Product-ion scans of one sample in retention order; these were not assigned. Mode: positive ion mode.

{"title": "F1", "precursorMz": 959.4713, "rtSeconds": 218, "productMz": [286.176, 183.149, 211.144, 287.180, 86.097, 189.123, 385.245, 858.399, 858.896, 184.153], "abundance": [1000, 286, 208, 115, 74, 74, 57, 56, 45, 41]}

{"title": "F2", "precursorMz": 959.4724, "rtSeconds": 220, "productMz": [286.176, 211.144, 183.150, 287.181, 189.125, 143.119, 858.898, 858.402, 385.244, 672.806], "abundance": [1000, 339, 229, 140, 86, 67, 48, 46, 44, 41]}

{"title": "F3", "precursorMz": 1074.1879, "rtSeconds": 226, "productMz": [286.176, 211.145, 183.151, 189.126, 287.180, 186.086, 288.178, 385.247, 184.155, 932.375], "abundance": [1000, 312, 230, 124, 124, 78, 76, 55, 52, 52]}

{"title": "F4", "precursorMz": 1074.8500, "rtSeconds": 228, "productMz": [286.176, 183.149, 287.180, 211.145, 721.937, 385.244, 138.058, 98.058, 869.802, 401.254], "abundance": [1000, 396, 292, 267, 153, 151, 147, 145, 137, 132]}

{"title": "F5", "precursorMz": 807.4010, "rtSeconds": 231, "productMz": [286.176, 183.150, 159.114, 211.145, 214.083, 86.093, 187.142, 287.182, 410.173, 184.063], "abundance": [1000, 754, 621, 310, 303, 294, 290, 260, 255, 253]}

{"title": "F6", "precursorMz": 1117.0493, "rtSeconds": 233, "productMz": [286.177, 183.149, 211.144, 287.179, 385.244, 401.238, 668.274, 195.100, 138.054, 1117.059], "abundance": [1000, 256, 218, 197, 148, 111, 110, 106, 102, 102]}

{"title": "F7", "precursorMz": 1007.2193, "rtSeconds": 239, "productMz": [169.135, 230.115, 258.108, 572.321, 280.165, 315.205, 211.144, 205.118, 298.173, 183.151], "abundance": [1000, 840, 682, 677, 656, 623, 615, 561, 550, 540]}

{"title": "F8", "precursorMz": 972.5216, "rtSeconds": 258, "productMz": [226.119, 457.252, 915.002, 341.143, 339.202, 245.095, 508.221, 115.088, 344.165, 454.258], "abundance": [1000, 379, 334, 325, 303, 298, 273, 228, 227, 224]}

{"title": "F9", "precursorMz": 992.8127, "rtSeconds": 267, "productMz": [169.134, 205.119, 197.130, 325.188, 280.164, 136.076, 426.234, 729.401, 495.290, 282.181], "abundance": [1000, 672, 641, 520, 488, 447, 426, 422, 402, 390]}

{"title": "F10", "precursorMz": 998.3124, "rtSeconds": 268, "productMz": [136.075, 205.119, 197.129, 169.136, 209.092, 426.231, 282.183, 603.841, 729.399, 862.478], "abundance": [1000, 812, 788, 755, 462, 434, 380, 375, 360, 343]}

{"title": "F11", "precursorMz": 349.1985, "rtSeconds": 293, "productMz": [349.200, 261.152, 225.111, 95.050, 131.092, 159.119, 64.978, 217.115, 163.110, 277.219], "abundance": [1000, 233, 132, 129, 122, 117, 104, 98, 95, 94]}

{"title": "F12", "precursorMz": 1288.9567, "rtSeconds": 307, "productMz": [226.118, 268.164, 367.232, 183.151, 227.124, 436.259, 340.158, 198.125, 523.330, 211.143], "abundance": [1000, 329, 317, 310, 296, 283, 279, 277, 268, 260]}

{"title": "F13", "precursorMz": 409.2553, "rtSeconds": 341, "productMz": [409.256, 325.159, 105.069, 230.203, 162.925, 328.002, 170.104, 180.021, 237.085, 189.042], "abundance": [1000, 124, 123, 103, 100, 94, 89, 87, 87, 85]}

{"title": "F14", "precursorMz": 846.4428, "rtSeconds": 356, "productMz": [119.086, 415.212, 437.194, 135.081, 281.139, 416.213, 120.090, 129.056, 147.066, 282.141], "abundance": [1000, 567, 435, 434, 305, 191, 142, 72, 70, 37]}

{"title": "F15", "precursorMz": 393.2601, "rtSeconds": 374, "productMz": [393.260, 333.201, 149.025, 95.089, 229.073, 188.090, 124.116, 93.076, 207.108, 218.156], "abundance": [1000, 55, 50, 49, 48, 43, 39, 39, 38, 38]}

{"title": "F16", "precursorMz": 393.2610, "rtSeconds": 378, "productMz": [393.260, 149.020, 129.070, 140.142, 111.050, 176.077, 255.166, 155.129, 175.076, 176.056], "abundance": [1000, 150, 119, 103, 101, 100, 99, 97, 91, 91]}

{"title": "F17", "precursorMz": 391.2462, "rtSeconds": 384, "productMz": [391.243, 149.025, 333.176, 263.231, 79.054, 133.112, 121.103, 389.237, 243.108, 333.203], "abundance": [1000, 146, 122, 114, 111, 102, 98, 97, 88, 85]}

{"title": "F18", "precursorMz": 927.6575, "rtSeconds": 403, "productMz": [335.191, 353.200, 317.177, 354.201, 613.415, 595.407, 631.422, 336.197, 371.212, 333.167], "abundance": [1000, 814, 657, 636, 403, 358, 266, 241, 227, 188]}

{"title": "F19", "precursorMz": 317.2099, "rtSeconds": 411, "productMz": [317.209, 77.036, 245.234, 105.072, 137.129, 109.103, 81.070, 129.068, 79.054, 96.092], "abundance": [1000, 236, 224, 196, 179, 170, 133, 130, 118, 116]}

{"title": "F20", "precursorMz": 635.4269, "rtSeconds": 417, "productMz": [341.207, 339.192, 317.210, 342.211, 318.214, 343.221, 317.257, 135.080, 340.194, 161.098], "abundance": [1000, 733, 597, 286, 206, 174, 131, 105, 86, 83]}

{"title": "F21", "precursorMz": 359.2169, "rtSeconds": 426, "productMz": [243.097, 275.152, 244.100, 257.143, 276.153, 341.204, 257.113, 159.115, 239.127, 273.145], "abundance": [1000, 290, 178, 96, 93, 81, 80, 76, 73, 70]}

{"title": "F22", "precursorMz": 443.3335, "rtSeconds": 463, "productMz": [443.334, 143.081, 277.216, 234.241, 193.112, 200.975, 154.974, 148.105, 89.060, 385.201], "abundance": [1000, 39, 39, 37, 34, 33, 31, 30, 30, 28]}

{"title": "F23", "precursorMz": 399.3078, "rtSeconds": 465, "productMz": [399.307, 143.004, 342.170, 219.056, 114.962, 119.085, 167.079, 172.130, 247.087, 149.984], "abundance": [1000, 117, 109, 108, 103, 103, 101, 98, 98, 97]}

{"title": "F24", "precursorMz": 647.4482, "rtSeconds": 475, "productMz": [247.130, 195.103, 234.125, 547.363, 251.124, 319.220, 351.214, 281.140, 219.135, 548.377], "abundance": [1000, 313, 295, 281, 211, 197, 192, 156, 147, 139]}

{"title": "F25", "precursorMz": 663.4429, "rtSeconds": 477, "productMz": [247.131, 195.098, 251.126, 248.137, 261.149, 252.128, 403.244, 367.209, 235.133, 156.117], "abundance": [1000, 538, 272, 163, 130, 121, 113, 102, 83, 81]}

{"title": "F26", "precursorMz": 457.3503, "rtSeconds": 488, "productMz": [457.348, 97.069, 205.925, 331.215, 170.995, 227.197, 256.266, 331.134, 430.915, 119.973], "abundance": [1000, 76, 69, 65, 58, 57, 57, 57, 57, 56]}

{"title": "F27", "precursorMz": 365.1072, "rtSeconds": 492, "productMz": [365.105, 203.054, 121.103, 347.089, 266.119, 112.075, 363.197, 186.105, 149.133, 194.080], "abundance": [1000, 164, 151, 151, 147, 140, 125, 121, 114, 114]}

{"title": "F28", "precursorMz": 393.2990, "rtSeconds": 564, "productMz": [149.025, 150.028, 184.889, 393.296, 80.031, 148.964, 167.039, 151.092, 186.117, 148.872], "abundance": [1000, 406, 292, 205, 118, 110, 106, 83, 74, 71]}

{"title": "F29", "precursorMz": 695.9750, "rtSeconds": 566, "productMz": [87.045, 203.128, 233.178, 291.221, 365.109, 284.810, 145.089, 140.066, 175.162, 359.204], "abundance": [1000, 978, 498, 476, 472, 419, 415, 332, 310, 310]}

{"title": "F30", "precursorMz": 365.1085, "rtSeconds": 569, "productMz": [365.109, 347.102, 184.896, 90.975, 158.969, 305.089, 141.070, 261.154, 250.073, 349.103], "abundance": [1000, 93, 92, 81, 61, 57, 46, 44, 39, 39]}

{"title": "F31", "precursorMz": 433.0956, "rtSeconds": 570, "productMz": [365.107, 184.891, 431.179, 252.875, 366.110, 119.088, 431.349, 158.961, 305.094, 218.934], "abundance": [1000, 341, 205, 174, 159, 148, 138, 131, 110, 104]}

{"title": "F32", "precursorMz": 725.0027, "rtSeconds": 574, "productMz": [203.131, 87.046, 515.324, 417.252, 359.208, 365.103, 200.128, 226.957, 341.201, 475.300], "abundance": [1000, 957, 935, 906, 849, 798, 784, 784, 734, 647]}

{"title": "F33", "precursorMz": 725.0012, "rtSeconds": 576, "productMz": [87.045, 203.131, 200.125, 417.251, 475.298, 319.214, 418.276, 88.050, 175.134, 534.335], "abundance": [1000, 526, 492, 403, 381, 362, 351, 347, 336, 321]}

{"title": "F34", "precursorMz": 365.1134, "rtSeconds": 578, "productMz": [365.113, 184.896, 347.112, 258.923, 158.080, 166.111, 251.051, 105.032, 258.076, 158.969], "abundance": [1000, 60, 52, 44, 41, 40, 38, 36, 36, 35]}

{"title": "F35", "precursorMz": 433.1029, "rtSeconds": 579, "productMz": [365.113, 184.894, 366.111, 90.979, 252.885, 158.964, 172.105, 212.068, 430.330, 226.959], "abundance": [1000, 393, 328, 243, 203, 129, 123, 118, 116, 114]}

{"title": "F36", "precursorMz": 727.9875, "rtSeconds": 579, "productMz": [727.989, 200.131, 184.078, 218.925, 531.146, 708.465, 365.113, 705.481, 153.136, 355.045], "abundance": [1000, 549, 455, 455, 333, 333, 326, 311, 277, 269]}

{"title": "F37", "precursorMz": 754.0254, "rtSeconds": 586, "productMz": [87.045, 203.128, 117.092, 229.147, 99.082, 417.256, 233.178, 261.175, 707.467, 255.166], "abundance": [1000, 718, 653, 511, 347, 317, 293, 288, 280, 271]}

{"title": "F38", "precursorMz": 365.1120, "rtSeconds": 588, "productMz": [365.110, 347.097, 363.264, 305.091, 206.126, 158.966, 181.090, 237.883, 123.120, 159.087], "abundance": [1000, 112, 84, 73, 59, 58, 54, 53, 51, 50]}

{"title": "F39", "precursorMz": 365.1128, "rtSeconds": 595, "productMz": [365.110, 184.890, 163.003, 191.189, 305.087, 109.107, 121.066, 158.969, 348.334, 178.173], "abundance": [1000, 194, 151, 139, 121, 109, 94, 84, 83, 82]}

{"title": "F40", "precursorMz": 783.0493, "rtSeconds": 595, "productMz": [87.046, 203.132, 117.093, 88.048, 233.180, 226.953, 417.253, 157.123, 261.170, 115.078], "abundance": [1000, 369, 315, 278, 278, 273, 263, 238, 226, 219]}

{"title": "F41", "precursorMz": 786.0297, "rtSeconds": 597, "productMz": [786.029, 87.047, 365.110, 417.251, 145.087, 203.131, 99.084, 399.244, 226.955, 371.253], "abundance": [1000, 322, 296, 243, 238, 235, 170, 161, 141, 135]}

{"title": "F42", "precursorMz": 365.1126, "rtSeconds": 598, "productMz": [365.111, 185.046, 158.968, 184.890, 90.961, 269.243, 151.121, 170.095, 347.100, 153.092], "abundance": [1000, 90, 68, 63, 54, 54, 49, 49, 48, 47]}

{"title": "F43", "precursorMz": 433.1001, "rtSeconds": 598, "productMz": [365.113, 184.892, 366.117, 431.398, 158.970, 226.952, 177.019, 252.883, 250.890, 431.271], "abundance": [1000, 301, 216, 190, 163, 146, 130, 117, 105, 105]}

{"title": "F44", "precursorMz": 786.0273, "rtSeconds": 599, "productMz": [786.026, 226.959, 203.131, 365.114, 87.050, 107.970, 261.205, 346.804, 763.555, 400.815], "abundance": [1000, 606, 584, 558, 463, 405, 400, 368, 363, 342]}

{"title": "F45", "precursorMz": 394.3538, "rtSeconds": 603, "productMz": [394.354, 134.100, 322.261, 323.269, 135.103, 226.954, 158.966, 324.263, 161.021, 308.245], "abundance": [1000, 240, 45, 30, 26, 23, 17, 16, 13, 12]}

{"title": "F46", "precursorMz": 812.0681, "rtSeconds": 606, "productMz": [87.046, 203.132, 261.175, 107.972, 591.383, 229.148, 515.330, 533.343, 258.172, 475.298], "abundance": [1000, 848, 579, 278, 278, 269, 269, 269, 261, 252]}

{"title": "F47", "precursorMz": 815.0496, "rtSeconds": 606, "productMz": [815.051, 87.046, 200.126, 203.131, 261.177, 341.201, 145.087, 475.290, 365.131, 216.924], "abundance": [1000, 225, 186, 150, 147, 128, 112, 105, 99, 94]}

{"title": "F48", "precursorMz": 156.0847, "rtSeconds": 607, "productMz": [156.084, 154.068, 126.109, 104.053, 80.050, 78.034, 128.062, 154.159, 129.072, 140.926], "abundance": [1000, 127, 117, 113, 106, 93, 83, 83, 80, 77]}

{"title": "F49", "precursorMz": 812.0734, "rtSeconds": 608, "productMz": [200.120, 87.047, 203.133, 229.149, 418.270, 365.118, 117.095, 157.126, 475.292, 635.426], "abundance": [1000, 627, 588, 502, 486, 459, 424, 392, 341, 314]}

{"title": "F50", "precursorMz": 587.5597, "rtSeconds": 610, "productMz": [587.560, 184.891, 365.114, 315.200, 148.985, 216.930, 158.968, 90.981, 173.136, 167.932], "abundance": [1000, 114, 108, 82, 81, 79, 78, 70, 57, 56]}

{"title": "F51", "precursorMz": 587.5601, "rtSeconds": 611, "productMz": [587.560, 365.111, 158.971, 226.959, 216.972, 455.355, 161.137, 213.018, 236.017, 125.859], "abundance": [1000, 84, 67, 58, 55, 53, 47, 47, 43, 43]}

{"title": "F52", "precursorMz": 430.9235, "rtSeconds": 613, "productMz": [365.114, 90.980, 158.966, 226.956, 184.896, 366.113, 206.952, 343.219, 198.093, 277.910], "abundance": [1000, 391, 323, 312, 274, 214, 159, 155, 151, 149]}

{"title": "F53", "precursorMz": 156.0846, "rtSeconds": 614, "productMz": [156.085, 115.054, 129.072, 154.070, 128.063, 154.149, 112.080], "abundance": [1000, 158, 121, 79, 74, 74, 58]}

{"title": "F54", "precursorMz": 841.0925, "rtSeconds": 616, "productMz": [203.132, 87.047, 200.126, 233.181, 229.147, 261.176, 258.174, 591.388, 475.301, 117.094], "abundance": [1000, 762, 466, 417, 409, 399, 391, 355, 339, 316]}

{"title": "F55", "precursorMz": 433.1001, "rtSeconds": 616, "productMz": [365.112, 184.893, 163.001, 158.967, 226.953, 431.394, 431.349, 367.122, 252.882, 90.981], "abundance": [1000, 276, 227, 195, 186, 136, 134, 129, 126, 120]}

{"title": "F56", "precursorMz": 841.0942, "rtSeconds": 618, "productMz": [87.045, 203.131, 117.094, 319.217, 475.297, 200.124, 591.414, 157.132, 145.089, 226.958], "abundance": [1000, 916, 836, 620, 584, 575, 535, 509, 451, 416]}

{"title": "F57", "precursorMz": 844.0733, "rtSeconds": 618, "productMz": [844.070, 87.047, 226.953, 203.134, 417.253, 175.140, 821.067, 592.392, 366.116, 157.134], "abundance": [1000, 545, 442, 304, 244, 230, 191, 189, 177, 161]}

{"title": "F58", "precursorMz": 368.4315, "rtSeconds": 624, "productMz": [368.433, 213.013, 184.890, 366.379, 327.234, 324.337, 153.060, 102.073, 335.311, 299.135], "abundance": [1000, 142, 130, 115, 109, 96, 95, 90, 90, 86]}

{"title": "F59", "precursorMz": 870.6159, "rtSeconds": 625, "productMz": [399.241, 226.955, 157.127, 87.045, 203.132, 115.079, 417.254, 175.142, 647.417, 319.215], "abundance": [1000, 991, 934, 915, 812, 542, 490, 476, 472, 458]}

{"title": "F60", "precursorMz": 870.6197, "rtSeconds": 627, "productMz": [87.048, 203.133, 117.093, 341.197, 200.128, 233.183, 359.209, 475.300, 226.960, 319.215], "abundance": [1000, 676, 537, 489, 454, 409, 409, 406, 400, 340]}

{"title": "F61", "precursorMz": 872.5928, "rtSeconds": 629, "productMz": [872.602, 226.957, 200.129, 87.046, 229.148, 417.256, 158.968, 365.111, 870.117, 243.945], "abundance": [1000, 380, 334, 299, 281, 244, 215, 202, 202, 198]}

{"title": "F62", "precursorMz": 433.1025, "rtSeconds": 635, "productMz": [365.115, 366.117, 158.966, 177.022, 163.004, 230.993, 431.284, 226.957, 431.358, 267.049], "abundance": [1000, 388, 300, 197, 188, 180, 176, 161, 153, 144]}

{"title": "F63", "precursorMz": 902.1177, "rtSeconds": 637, "productMz": [902.122, 87.047, 203.130, 226.957, 591.380, 145.092, 475.303, 146.093, 533.345, 371.253], "abundance": [1000, 646, 591, 299, 287, 265, 240, 208, 208, 191]}

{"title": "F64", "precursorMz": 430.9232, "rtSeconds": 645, "productMz": [365.114, 158.968, 429.330, 267.055, 429.287, 428.317, 366.114, 161.018, 91.985, 90.980], "abundance": [1000, 375, 193, 155, 153, 150, 145, 135, 129, 124]}

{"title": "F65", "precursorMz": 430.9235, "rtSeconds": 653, "productMz": [365.114, 158.969, 226.956, 90.979, 161.023, 429.325, 429.252, 387.296, 429.297, 89.063], "abundance": [1000, 330, 149, 148, 114, 114, 110, 95, 89, 87]}

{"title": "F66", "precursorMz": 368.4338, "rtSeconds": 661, "productMz": [368.433, 163.000, 217.082, 86.064, 356.211, 327.237, 109.107, 152.140, 184.891, 229.169], "abundance": [1000, 212, 134, 125, 116, 110, 108, 108, 107, 104]}

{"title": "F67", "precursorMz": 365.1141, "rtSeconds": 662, "productMz": [365.112, 90.979, 163.000, 158.967, 226.951, 231.101, 80.947, 320.172, 172.100, 213.123], "abundance": [1000, 401, 236, 219, 217, 101, 98, 95, 93, 93]}

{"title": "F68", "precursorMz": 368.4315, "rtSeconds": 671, "productMz": [368.433, 163.002, 165.085, 216.134, 148.993, 184.903, 90.979, 202.150, 169.148, 327.253], "abundance": [1000, 292, 127, 116, 108, 107, 105, 100, 99, 97]}

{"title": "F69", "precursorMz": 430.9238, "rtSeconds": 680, "productMz": [365.113, 226.955, 158.968, 90.979, 429.328, 177.018, 429.236, 366.116, 120.091, 428.320], "abundance": [1000, 667, 447, 414, 315, 211, 182, 170, 120, 120]}

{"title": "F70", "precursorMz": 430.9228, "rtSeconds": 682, "productMz": [365.114, 158.969, 226.959, 429.291, 90.979, 366.121, 159.097, 92.982, 161.021, 133.108], "abundance": [1000, 577, 302, 218, 209, 192, 173, 166, 160, 145]}

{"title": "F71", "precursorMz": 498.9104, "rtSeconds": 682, "productMz": [365.112, 158.968, 226.955, 366.109, 90.979, 172.104, 186.113, 497.358, 496.323, 148.981], "abundance": [1000, 807, 559, 386, 296, 221, 168, 168, 156, 147]}

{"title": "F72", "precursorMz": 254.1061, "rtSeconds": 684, "productMz": [87.046, 172.101, 112.078, 101.062, 86.064, 194.083, 183.088, 88.049, 120.062, 123.111], "abundance": [1000, 536, 267, 217, 138, 138, 137, 108, 103, 103]}

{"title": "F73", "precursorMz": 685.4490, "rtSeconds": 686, "productMz": [685.450, 158.968, 683.557, 197.112, 226.957, 343.230, 553.346, 135.006, 496.274, 359.139], "abundance": [1000, 22, 20, 18, 17, 17, 15, 14, 14, 14]}

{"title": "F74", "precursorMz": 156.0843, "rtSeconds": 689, "productMz": [156.083, 128.064, 103.057, 129.072, 154.070, 80.053, 105.920, 112.077, 65.008, 107.050], "abundance": [1000, 182, 133, 133, 127, 113, 99, 88, 83, 82]}

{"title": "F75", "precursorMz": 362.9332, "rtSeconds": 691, "productMz": [90.979, 226.958, 158.968, 227.041, 319.134, 179.106, 241.138, 269.041, 361.227, 128.108], "abundance": [1000, 663, 346, 219, 207, 192, 192, 188, 182, 179]}

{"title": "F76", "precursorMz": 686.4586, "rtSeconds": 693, "productMz": [686.452, 226.955, 417.255, 365.233, 214.023, 399.238, 261.170, 229.144, 569.375, 675.948], "abundance": [1000, 200, 181, 159, 136, 131, 127, 112, 100, 100]}

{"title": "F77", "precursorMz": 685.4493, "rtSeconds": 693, "productMz": [685.446, 226.957, 158.974, 365.222, 175.135, 510.347, 423.276, 568.399, 229.148, 215.164], "abundance": [1000, 160, 122, 121, 117, 100, 99, 98, 97, 90]}

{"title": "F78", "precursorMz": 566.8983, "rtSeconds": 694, "productMz": [226.958, 158.968, 177.017, 267.051, 357.021, 343.226, 90.978, 435.420, 223.106, 251.016], "abundance": [1000, 551, 235, 220, 214, 177, 170, 168, 161, 148]}

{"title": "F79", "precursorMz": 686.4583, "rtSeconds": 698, "productMz": [686.452, 203.129, 481.322, 683.454, 158.971, 475.290, 131.113, 348.985, 583.353, 623.282], "abundance": [1000, 292, 268, 265, 260, 220, 215, 212, 202, 191]}

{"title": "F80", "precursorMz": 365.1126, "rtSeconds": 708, "productMz": [365.113, 158.970, 163.003, 226.954, 90.979, 305.184, 295.152, 213.013, 327.235, 97.067], "abundance": [1000, 360, 274, 257, 248, 189, 139, 137, 137, 135]}

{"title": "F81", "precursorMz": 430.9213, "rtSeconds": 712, "productMz": [365.109, 158.968, 226.957, 90.979, 366.110, 429.292, 429.323, 295.055, 189.859, 161.021], "abundance": [1000, 914, 327, 248, 240, 160, 160, 138, 130, 127]}

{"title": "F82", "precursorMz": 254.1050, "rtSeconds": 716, "productMz": [87.046, 172.102, 101.063, 184.985, 86.063, 112.079, 100.078, 195.098, 127.953, 184.078], "abundance": [1000, 932, 369, 249, 151, 151, 143, 129, 122, 118]}

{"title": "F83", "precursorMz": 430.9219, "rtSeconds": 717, "productMz": [365.112, 158.966, 90.979, 429.291, 226.954, 188.082, 429.325, 216.126, 310.254, 163.088], "abundance": [1000, 702, 626, 377, 286, 132, 132, 115, 115, 114]}

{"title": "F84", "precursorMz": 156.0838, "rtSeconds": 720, "productMz": [156.084, 128.065, 77.038, 154.064, 130.066, 129.070, 117.075, 141.062, 145.067, 121.967], "abundance": [1000, 149, 115, 111, 102, 95, 92, 80, 79, 78]}

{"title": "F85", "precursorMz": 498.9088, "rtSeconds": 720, "productMz": [158.968, 226.955, 90.980, 365.112, 161.020, 366.116, 213.013, 283.180, 275.172, 343.238], "abundance": [1000, 649, 369, 206, 172, 151, 142, 136, 126, 122]}

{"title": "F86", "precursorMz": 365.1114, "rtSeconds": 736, "productMz": [365.110, 158.966, 90.978, 163.001, 347.106, 182.895, 184.890, 135.006, 226.955, 319.225], "abundance": [1000, 282, 245, 241, 177, 147, 141, 139, 135, 135]}

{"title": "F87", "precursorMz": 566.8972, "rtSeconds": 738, "productMz": [226.956, 158.966, 365.116, 90.979, 498.346, 107.969, 213.016, 163.001, 108.095, 250.115], "abundance": [1000, 950, 198, 195, 189, 171, 155, 153, 142, 142]}

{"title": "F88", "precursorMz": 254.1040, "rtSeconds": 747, "productMz": [87.046, 172.099, 212.242, 101.063, 88.049, 186.114, 86.061, 112.080, 173.104, 173.128], "abundance": [1000, 391, 154, 147, 138, 122, 95, 95, 89, 82]}

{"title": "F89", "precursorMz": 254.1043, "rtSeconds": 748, "productMz": [87.047, 172.100, 101.061, 112.077, 254.104, 156.083, 88.057, 89.050, 209.115, 102.889], "abundance": [1000, 938, 375, 304, 162, 135, 130, 130, 126, 111]}

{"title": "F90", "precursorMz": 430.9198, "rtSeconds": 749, "productMz": [158.966, 90.978, 365.112, 226.958, 429.317, 107.971, 366.114, 347.095, 117.956, 429.225], "abundance": [1000, 598, 540, 345, 270, 171, 149, 147, 141, 134]}

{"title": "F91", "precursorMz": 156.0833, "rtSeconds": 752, "productMz": [156.084, 128.063, 154.070, 112.074, 129.070, 77.037, 103.991, 117.057, 133.886, 86.061], "abundance": [1000, 189, 101, 86, 84, 77, 71, 71, 65, 61]}

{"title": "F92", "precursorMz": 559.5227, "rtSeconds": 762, "productMz": [559.523, 148.987, 557.456, 158.975, 287.160, 252.961, 132.988, 226.956, 515.329, 213.022], "abundance": [1000, 130, 126, 120, 112, 96, 92, 91, 91, 85]}

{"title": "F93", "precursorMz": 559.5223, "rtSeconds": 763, "productMz": [559.524, 365.102, 158.969, 498.562, 148.986, 515.321, 531.691, 107.969, 205.047, 357.164], "abundance": [1000, 62, 34, 34, 33, 30, 30, 29, 29, 28]}

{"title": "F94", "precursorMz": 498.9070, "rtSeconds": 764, "productMz": [365.112, 158.967, 163.000, 226.954, 311.139, 159.973, 90.977, 186.117, 497.346, 213.010], "abundance": [1000, 802, 419, 399, 252, 244, 229, 221, 205, 176]}

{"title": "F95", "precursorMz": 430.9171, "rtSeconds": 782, "productMz": [365.109, 90.977, 158.966, 226.955, 429.322, 343.222, 305.108, 161.022, 162.995, 177.012], "abundance": [1000, 510, 426, 282, 220, 176, 134, 129, 125, 118]}

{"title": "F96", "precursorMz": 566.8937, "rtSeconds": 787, "productMz": [226.954, 158.966, 90.977, 161.020, 227.031, 310.318, 283.261, 79.058, 263.956, 184.988], "abundance": [1000, 334, 270, 179, 171, 138, 127, 122, 119, 116]}

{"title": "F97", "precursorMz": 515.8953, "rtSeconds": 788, "productMz": [365.103, 107.966, 226.952, 513.394, 90.981, 158.965, 148.987, 241.110, 175.036, 104.992], "abundance": [1000, 923, 818, 790, 769, 762, 573, 510, 483, 476]}

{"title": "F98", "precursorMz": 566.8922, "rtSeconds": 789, "productMz": [226.955, 158.965, 90.978, 162.998, 564.371, 177.014, 564.650, 365.112, 329.251, 221.003], "abundance": [1000, 610, 483, 320, 243, 220, 179, 172, 170, 168]}

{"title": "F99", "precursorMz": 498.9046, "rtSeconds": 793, "productMz": [158.967, 365.108, 90.977, 226.952, 213.008, 497.355, 268.126, 365.172, 172.098, 227.042], "abundance": [1000, 667, 557, 316, 161, 152, 138, 127, 122, 120]}

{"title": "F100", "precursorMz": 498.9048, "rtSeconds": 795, "productMz": [158.966, 365.107, 226.953, 90.978, 161.016, 231.098, 147.935, 85.099, 161.062, 212.016], "abundance": [1000, 414, 343, 263, 218, 207, 153, 138, 138, 123]}

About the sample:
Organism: Homo sapiens
MS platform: maXis
Method: RPLC positive mode, maXis impact HD
Material: breast milk
Title: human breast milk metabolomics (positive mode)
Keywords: breast milk, prenatal, drugs
